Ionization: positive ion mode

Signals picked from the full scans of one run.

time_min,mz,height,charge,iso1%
4.81,677.199,4.6e1,-,-
4.81,487.206,3.0e1,-,-
4.81,578.170,2.6e1,-,-
4.82,624.270,2.8e1,-,-
4.83,145.930,1.3e1,-,-
4.83,100.508,1.3e1,-,-
4.85,758.018,4.3e1,3,134
4.85,596.162,2.7e1,-,-
4.85,678.088,5.3e1,-,-
4.85,833.206,4.1e1,-,-
4.85,679.106,3.8e1,-,-
4.86,827.681,5.2e1,-,-
4.87,147.046,6.2e1,-,-
4.87,812.669,3.7e1,2,89
4.87,209.155,3.1e1,-,-
4.87,816.216,2.8e1,-,-
4.87,1593.408,2.4e1,-,-
4.88,1571.437,6.4e1,1,78
4.88,763.187,5.6e1,-,-
4.88,1626.357,4.4e1,-,-
4.88,1294.368,4.3e1,-,-
4.88,815.187,3.4e1,-,-
4.88,1627.337,2.5e1,-,-
4.89,1542.439,5.8e1,-,-
4.89,1564.378,4.2e1,1,96
4.89,648.083,4.1e1,-,-
4.89,211.133,3.9e1,-,-
4.89,1566.353,2.6e1,-,-
4.90,413.069,3.2e1,-,-
4.90,1543.413,2.9e1,-,-
4.90,413.563,2.4e1,-,-
4.90,414.063,2.3e1,2,48
4.90,770.206,6.5e1,-,-
4.90,771.876,4.4e1,-,-
4.90,797.674,4.3e1,2,110
4.90,415.065,2.1e1,-,-
4.91,729.507,1.9e1,3,68
4.92,946.304,1.5e1,-,-
4.93,141.960,4.6e1,-,-
4.93,708.101,3.3e1,-,-
4.93,591.173,1.6e1,-,-
4.94,449.176,2.4e1,-,-
4.94,729.341,1.5e1,-,-
4.95,641.188,2.4e1,-,-
4.95,273.167,2.3e1,-,-
4.96,128.955,4.8e1,-,-
4.96,596.173,3.2e1,-,-
4.96,717.198,6.3e1,1,42
4.97,433.076,5.5e1,-,-
4.97,789.170,3.2e1,-,-
4.98,581.151,3.4e1,-,-
4.98,319.043,2.4e1,-,-
5.00,113.965,6.1e1,1,17
5.00,579.170,4.4e1,-,-
5.01,624.280,3.8e1,-,-
5.04,189.094,3.6e1,-,-
5.04,154.981,1.9e1,-,-
5.05,515.181,5.4e1,-,-
5.05,734.136,2.7e1,-,-
5.05,158.002,1.5e1,-,-
5.06,641.466,1.6e1,-,-
5.07,561.165,3.7e1,-,-
5.07,115.966,1.5e1,-,-
5.07,331.083,5.2e1,-,-
5.07,493.137,4.7e1,-,-
5.07,787.211,2.2e1,-,-
5.08,589.193,4.8e1,-,-
5.09,594.277,6.0e1,-,-
5.10,154.996,1.7e1,-,-
5.11,603.201,2.4e1,-,-
5.12,594.264,5.2e1,-,-
5.12,479.122,2.5e1,-,-
5.12,163.064,1.4e1,-,-
5.12,127.041,2.8e1,-,-
5.12,478.111,2.8e1,-,-
5.13,657.179,1.9e1,-,-
5.14,177.055,3.1e1,-,-
5.14,111.987,2.2e1,-,-
5.14,493.138,1.4e1,-,-
5.16,551.192,3.9e1,-,-
5.16,789.214,1.8e1,-,-
5.17,393.206,2.8e1,-,-
5.18,823.198,1.7e1,-,-
5.18,519.234,1.4e1,-,-
5.18,128.953,5.5e1,-,-
5.18,774.218,2.9e1,-,-
5.19,112.017,2.2e1,-,-
5.21,154.990,1.6e1,-,-
5.22,433.112,5.1e1,-,-
5.22,111.982,2.1e1,-,-
5.23,115.967,1.4e1,-,-
5.23,186.958,3.4e1,-,-
5.23,509.140,3.2e1,-,-
5.23,341.142,2.3e1,-,-
5.24,401.153,5.1e1,-,-
5.24,209.158,3.9e1,-,-
5.24,339.115,2.4e1,-,-
5.25,550.244,2.8e1,-,-
5.26,186.962,3.3e1,-,-
5.26,351.071,2.6e1,-,-
5.26,123.044,1.3e1,-,-
5.27,263.973,4.6e1,-,-
5.27,105.033,3.6e1,-,-
5.28,742.219,1.4e1,-,-
5.29,538.256,2.3e1,-,-
5.30,713.240,2.9e1,-,-
5.31,1041.179,4.5e1,-,-
5.31,633.083,3.2e1,1,62
5.31,589.082,3.1e1,-,-
5.32,525.125,5.2e1,-,-
5.32,1042.196,2.3e1,-,-
5.32,605.080,1.6e1,-,-
5.32,1390.259,1.4e1,-,-
5.33,522.255,5.0e1,-,-
5.33,1017.243,3.1e1,1,46
5.33,591.079,1.4e1,-,-
5.34,689.210,3.2e1,-,-
5.34,565.172,3.0e1,-,-
5.34,211.098,1.7e1,-,-
5.34,957.236,1.4e1,-,-
5.34,154.997,1.6e1,-,-
5.34,158.003,1.4e1,-,-
5.35,507.116,4.5e1,1,45
5.35,763.379,3.7e1,-,-
5.36,133.103,6.5e1,-,-
5.36,209.159,2.3e1,-,-
5.37,351.076,4.7e1,-,-
5.37,993.297,3.9e1,-,-
5.37,137.096,2.0e1,-,-
5.37,177.127,1.4e1,-,-
5.38,195.137,3.8e1,-,-
5.40,677.206,2.3e1,-,-
5.41,836.259,3.9e1,-,-
5.43,520.236,6.5e1,-,-
5.45,449.111,2.3e1,-,-
5.47,113.965,5.8e1,-,-
5.47,776.227,2.4e1,-,-
5.47,695.232,1.4e1,-,-
5.48,169.980,1.8e1,-,-
5.48,685.187,1.5e1,-,-
5.49,392.261,2.7e1,-,-
5.49,209.083,1.6e1,-,-
5.50,741.207,3.5e1,-,-
5.50,829.215,2.7e1,-,-
5.50,111.984,2.4e1,-,-
5.51,509.145,3.4e1,-,-
5.51,805.266,2.8e1,-,-
5.51,853.241,2.0e1,-,-
5.52,625.180,1.7e1,-,-
5.53,963.280,6.0e1,1,54
5.53,773.261,4.6e1,-,-
5.53,401.160,3.2e1,-,-
5.53,112.017,2.5e1,-,-
5.53,479.130,2.0e1,-,-
5.55,711.199,6.2e1,-,-
5.55,514.139,4.0e1,-,-
5.55,771.214,3.7e1,-,-
5.55,714.208,3.6e1,-,-
5.55,1229.352,2.4e1,-,-
5.55,641.198,2.3e1,-,-
5.56,775.191,3.5e1,-,-
5.56,680.200,2.0e1,-,-
5.56,115.965,1.8e1,-,-
5.58,597.161,3.5e1,-,-
5.59,595.298,5.5e1,-,-
5.59,433.241,4.6e1,-,-
5.59,666.228,2.7e1,-,-
5.59,271.189,2.7e1,-,-
5.59,225.040,1.9e1,-,-
5.60,186.959,3.9e1,-,-
5.60,667.202,1.8e1,-,-
5.61,112.959,1.4e1,-,-
5.61,159.968,1.4e1,-,-
5.63,431.165,2.6e1,-,-
5.64,741.224,4.4e1,-,-
5.65,169.979,1.9e1,-,-
5.66,114.970,1.6e1,-,-
5.67,721.226,3.3e1,-,-
5.67,997.305,1.5e1,-,-
5.69,743.247,4.6e1,-,-
5.69,154.995,1.6e1,-,-
5.71,177.056,1.6e1,-,-
5.72,791.283,1.8e1,-,-
5.74,671.200,3.2e1,1,41
5.74,769.218,2.0e1,-,-
5.77,285.176,2.2e1,-,-
5.77,769.405,1.9e1,-,-
5.78,213.150,6.5e1,-,-
5.79,111.985,2.0e1,-,-
5.81,330.076,5.0e1,-,-
5.81,660.182,1.3e1,-,-
5.82,493.133,3.7e1,-,-
5.82,451.254,1.9e1,-,-
5.83,659.169,2.8e1,-,-
5.83,177.057,1.5e1,-,-
5.84,429.148,2.5e1,-,-
5.85,219.104,4.8e1,-,-
5.85,141.960,4.7e1,-,-
5.85,559.169,3.7e1,-,-
5.85,745.202,1.7e1,-,-
5.88,227.025,3.2e1,-,-
5.88,159.966,1.3e1,-,-
5.89,171.152,1.6e1,-,-
5.91,831.240,5.6e1,-,-
5.92,515.245,3.7e1,-,-
5.92,771.217,2.5e1,-,-
5.93,237.961,6.2e1,-,-
5.93,121.029,3.7e1,-,-
5.93,743.256,1.7e1,-,-
5.93,719.367,1.4e1,-,-
5.94,689.212,6.1e1,1,40
5.94,527.159,5.6e1,-,-
5.95,358.142,5.5e1,-,-
5.95,340.134,2.8e1,-,-
5.95,1285.871,1.8e1,-,-
5.95,797.287,1.4e1,-,-
5.96,1465.135,3.5e1,-,-
5.96,717.210,3.2e1,-,-
5.96,659.206,3.2e1,-,-
5.97,801.229,2.4e1,-,-
5.97,655.215,2.3e1,-,-
5.97,833.234,1.9e1,-,-
5.97,115.967,1.9e1,-,-
5.97,331.086,1.7e1,-,-
5.98,112.017,2.3e1,-,-
5.99,169.981,2.3e1,-,-
6.00,741.192,3.4e1,-,-
6.00,688.193,2.8e1,-,-
6.00,743.182,1.5e1,-,-
6.00,493.142,1.7e1,-,-
6.02,186.961,3.9e1,-,-
6.02,282.063,3.2e1,-,-
6.02,115.966,1.9e1,-,-
6.05,171.995,1.6e1,-,-
6.06,801.223,1.6e1,-,-
6.06,154.992,1.5e1,-,-
6.06,100.509,1.4e1,-,-
6.07,141.962,4.2e1,-,-
6.07,599.115,1.9e1,-,-
6.08,775.216,6.1e1,-,-
6.09,353.088,5.2e1,-,-
6.09,557.164,3.4e1,-,-
6.09,497.142,2.8e1,-,-
6.09,827.277,2.5e1,-,-
6.10,681.183,4.4e1,-,-
6.10,719.214,2.1e1,-,-
6.10,997.299,1.8e1,-,-
6.10,641.197,1.8e1,-,-
6.11,331.083,5.8e1,-,-
6.11,479.133,2.0e1,-,-
6.11,527.152,5.4e1,-,-
6.11,154.988,1.8e1,-,-
6.13,207.066,1.5e1,-,-
6.14,711.193,4.6e1,-,-
6.15,629.136,6.5e1,1,28
6.15,509.147,1.6e1,-,-
6.16,111.985,3.1e1,-,-
6.16,817.249,1.7e1,-,-
6.17,112.014,2.2e1,-,-
6.17,211.136,1.9e1,-,-
6.21,821.198,1.8e1,-,-
6.22,447.225,2.3e1,-,-
6.22,558.173,2.0e1,-,-
6.22,112.961,1.6e1,-,-
6.22,799.287,2.2e1,-,-
6.23,128.953,6.3e1,-,-
6.24,823.340,3.6e1,-,-
6.24,154.994,1.8e1,-,-
6.25,558.163,4.2e1,-,-
6.25,761.212,1.7e1,-,-
6.26,659.199,6.0e1,-,-
6.27,115.076,2.1e1,-,-
6.27,227.027,3.3e1,-,-
6.28,141.963,5.0e1,-,-
6.29,169.980,1.7e1,-,-
6.30,331.080,4.5e1,-,-
6.30,711.199,3.5e1,1,37
6.31,509.148,4.4e1,-,-
6.31,691.220,2.3e1,-,-
6.31,115.966,2.2e1,-,-
6.32,342.274,1.4e1,-,-
6.33,683.364,2.8e1,-,-
6.33,643.375,1.4e1,-,-
6.33,179.144,4.7e1,-,-
6.33,481.320,4.6e1,-,-
6.33,161.136,2.8e1,-,-
6.33,895.266,1.8e1,-,-
6.33,197.154,1.7e1,-,-
6.34,613.154,3.9e1,-,-
6.35,847.240,2.1e1,-,-
6.37,457.112,3.0e1,-,-
6.38,171.995,1.5e1,-,-
6.38,442.268,2.4e1,-,-
6.39,1225.459,1.7e1,-,-
6.39,182.978,1.6e1,-,-
6.40,817.197,5.3e1,-,-
6.41,255.209,4.5e1,-,-
6.41,600.339,2.0e1,-,-
6.41,112.963,1.6e1,-,-
6.42,177.055,4.9e1,-,-
6.42,832.165,4.7e1,-,-
6.42,760.221,4.5e1,-,-
6.42,743.210,3.3e1,-,-
6.42,605.294,2.7e1,-,-
6.42,808.706,2.5e1,2,80
6.42,659.117,2.4e1,-,-
6.42,858.286,1.7e1,-,-
6.42,1196.302,1.6e1,-,-
6.43,806.694,4.8e1,2,105
6.43,1539.457,3.6e1,-,-
6.43,1540.479,3.4e1,-,-
6.43,871.177,2.1e1,-,-
6.43,818.180,1.9e1,-,-
6.43,574.169,1.8e1,-,-
6.43,775.211,1.7e1,-,-
6.47,269.140,5.3e1,-,-
6.47,195.144,2.0e1,-,-
6.49,730.212,4.1e1,1,45
6.49,111.986,2.4e1,-,-
6.50,405.124,3.6e1,-,-
6.51,141.962,4.7e1,-,-
6.51,112.016,2.7e1,-,-
6.51,895.276,1.9e1,-,-
6.53,112.955,1.4e1,-,-
6.55,111.520,1.4e1,-,-
6.57,115.970,1.9e1,-,-
6.59,112.014,2.7e1,-,-
6.60,115.966,1.9e1,-,-
6.60,769.355,1.7e1,-,-
6.61,139.987,1.7e1,-,-
6.62,271.212,1.6e1,-,-
6.63,315.232,5.1e1,-,-
6.64,110.018,2.2e1,-,-
6.65,549.314,5.3e1,-,-
6.66,159.968,1.4e1,-,-
6.69,169.981,1.8e1,-,-
6.70,154.991,2.5e1,-,-
6.70,111.984,2.5e1,-,-
6.71,186.960,4.6e1,-,-
6.73,141.962,5.0e1,-,-
6.75,169.978,2.5e1,-,-
6.77,156.974,1.7e1,-,-
6.78,100.510,2.0e1,-,-
6.78,843.247,1.9e1,-,-
6.79,866.274,1.3e1,-,-
6.80,159.963,1.4e1,-,-
6.81,128.953,5.8e1,-,-
6.81,171.994,1.4e1,-,-
6.82,821.213,2.2e1,-,-
6.83,111.987,2.2e1,-,-
6.86,154.991,2.3e1,-,-
6.87,139.992,1.8e1,-,-
6.90,169.979,1.9e1,-,-
6.90,182.985,1.7e1,-,-
6.92,186.960,4.4e1,-,-
6.93,599.179,3.0e1,-,-
6.93,139.989,2.0e1,-,-
6.94,158.005,1.4e1,-,-
6.95,128.954,5.7e1,-,-
6.96,115.964,1.7e1,-,-
6.97,415.161,1.8e1,-,-
6.98,171.998,1.6e1,-,-
7.00,563.285,1.8e1,-,-
7.02,491.136,1.9e1,-,-
7.03,809.220,1.5e1,-,-
7.04,809.239,2.1e1,-,-
7.04,169.982,1.4e1,-,-
7.04,557.176,4.9e1,-,-
7.04,839.241,2.3e1,-,-
7.05,130.967,5.7e1,-,-
7.05,111.987,2.3e1,-,-
7.09,171.998,1.9e1,-,-
7.09,861.238,1.7e1,-,-
7.10,330.071,4.2e1,-,-
7.10,186.962,4.2e1,-,-
7.10,111.984,2.9e1,-,-
7.10,428.028,1.4e1,-,-
7.11,154.993,2.6e1,-,-
7.11,426.032,2.1e1,-,-
7.11,169.981,2.0e1,-,-
7.12,550.132,1.7e1,-,-
7.14,268.076,1.4e1,-,-
7.14,645.293,1.4e1,-,-
7.15,307.091,5.5e1,-,-
7.15,374.294,3.5e1,-,-
7.15,908.290,2.7e1,-,-
7.17,360.276,4.8e1,-,-
7.17,1093.520,1.7e1,-,-
7.19,257.195,5.3e1,-,-
7.19,708.374,4.8e1,-,-
7.19,177.129,4.7e1,-,-
7.19,311.224,3.9e1,-,-
7.20,681.424,5.6e1,1,40
7.20,235.172,5.6e1,-,-
7.20,307.087,5.5e1,-,-
7.20,367.190,5.5e1,1,21
7.20,159.118,5.2e1,-,-
7.20,487.345,4.5e1,1,33
7.20,133.104,3.6e1,-,-
7.20,346.263,2.9e1,-,-
